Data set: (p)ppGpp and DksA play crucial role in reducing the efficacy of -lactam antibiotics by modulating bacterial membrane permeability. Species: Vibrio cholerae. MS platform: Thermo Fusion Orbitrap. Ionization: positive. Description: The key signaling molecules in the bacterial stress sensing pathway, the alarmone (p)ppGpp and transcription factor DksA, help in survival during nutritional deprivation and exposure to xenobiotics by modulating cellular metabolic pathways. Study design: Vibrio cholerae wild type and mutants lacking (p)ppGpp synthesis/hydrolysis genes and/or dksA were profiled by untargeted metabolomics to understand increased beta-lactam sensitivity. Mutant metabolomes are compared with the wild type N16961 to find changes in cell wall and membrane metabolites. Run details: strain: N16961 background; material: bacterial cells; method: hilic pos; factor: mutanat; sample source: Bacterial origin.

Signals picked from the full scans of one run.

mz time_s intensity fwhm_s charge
376.7880 1071 4.4e3 21 -
280.2759 1071 4.3e3 44 -
171.1016 1072 4.2e3 41 -
175.1572 1074 1.3e4 169 -
217.2163 1074 6.9e3 137 -
153.0911 1074 6.0e3 18 -
195.1228 1078 9.6e3 18 -
610.6330 1078 5.4e3 34 -
223.1693 1078 4.9e3 23 -
221.1384 1078 4.4e3 71 -
94.9298 1079 4.3e4 81 -
75.0918 1079 1.6e4 114 -
73.0649 1079 7.8e3 179 -
562.9177 1081 4.3e3 37 -
143.1067 1083 9.7e3 215 -
151.1118 1083 6.3e3 138 -
86.0602 1083 5.6e3 185 -
298.2207 1083 5.0e3 44 -
287.2217 1085 6.1e4 346 -
326.8514 1085 5.2e3 43 -
371.1014 1086 1.3e4 154 -
155.9743 1086 1.3e4 41 -
280.9498 1086 4.9e3 11 -
446.1195 1088 3.2e4 225 -
447.1166 1088 2.4e4 204 -
127.1118 1088 5.3e3 110 -
98.9190 1088 4.6e3 89 -
274.8266 1088 4.5e3 46 -
136.0216 1090 2.7e4 376 -
167.1067 1090 7.4e3 135 -
209.1537 1090 6.4e3 100 -
199.1693 1092 5.6e4 342 -
79.0214 1092 3.1e4 131 -
243.2319 1092 4.3e3 92 -
205.0859 1094 1.9e4 625 -
248.2302 1094 5.2e3 138 -
177.0071 1095 1.4e4 215 -
81.0700 1095 1.0e4 227 -
294.7899 1095 5.5e3 25 -
458.6290 1095 4.5e3 74 -
